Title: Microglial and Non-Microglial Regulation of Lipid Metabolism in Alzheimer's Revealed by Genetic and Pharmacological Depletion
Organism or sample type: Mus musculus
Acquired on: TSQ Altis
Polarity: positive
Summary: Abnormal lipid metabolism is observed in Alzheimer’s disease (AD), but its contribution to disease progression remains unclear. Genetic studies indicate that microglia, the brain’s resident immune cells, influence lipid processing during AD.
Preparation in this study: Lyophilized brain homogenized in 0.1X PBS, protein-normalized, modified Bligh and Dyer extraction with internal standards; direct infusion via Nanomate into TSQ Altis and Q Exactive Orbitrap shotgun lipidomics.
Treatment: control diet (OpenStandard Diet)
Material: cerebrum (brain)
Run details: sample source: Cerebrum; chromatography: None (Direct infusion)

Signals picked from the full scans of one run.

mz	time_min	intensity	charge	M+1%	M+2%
732.8	0.05	1.2e5	-	-	-
820.3	0.09	2.3e5	-	-	-
802.7	0.09	1.6e5	-	-	-
605.3	0.14	2.6e6	-	-	-
603.4	0.14	1.8e6	-	-	-
604.3	0.14	1.1e6	-	-	-
716.0	0.15	1.3e5	-	-	-
780.6	0.16	2.2e5	-	-	-
683.8	0.16	1.5e5	-	-	-
627.8	0.16	1.4e5	-	-	-
689.8	0.17	1.4e5	-	-	-
729.6	0.17	1.0e5	-	-	-
691.0	0.19	1.6e5	-	-	-
822.8	0.19	1.5e5	-	-	-
757.8	0.19	1.1e5	-	-	-
727.0	0.19	1.0e5	-	-	-
774.7	0.19	1.0e5	-	-	-
779.8	0.19	9.2e4	-	-	-
638.8	0.20	1.2e5	-	-	-
725.8	0.20	5.5e4	-	-	-
676.6	0.21	1.6e5	-	-	-
664.0	0.21	1.2e5	-	-	-
828.9	0.21	1.1e5	-	-	-
511.2	0.22	8.9e5	-	-	-
513.2	0.22	8.0e5	-	-	-
512.2	0.22	5.6e5	-	-	-
761.6	0.22	1.6e5	-	-	-
655.9	0.22	1.1e5	-	-	-
832.7	0.25	1.3e5	-	-	-
556.5	0.26	8.4e4	-	-	-
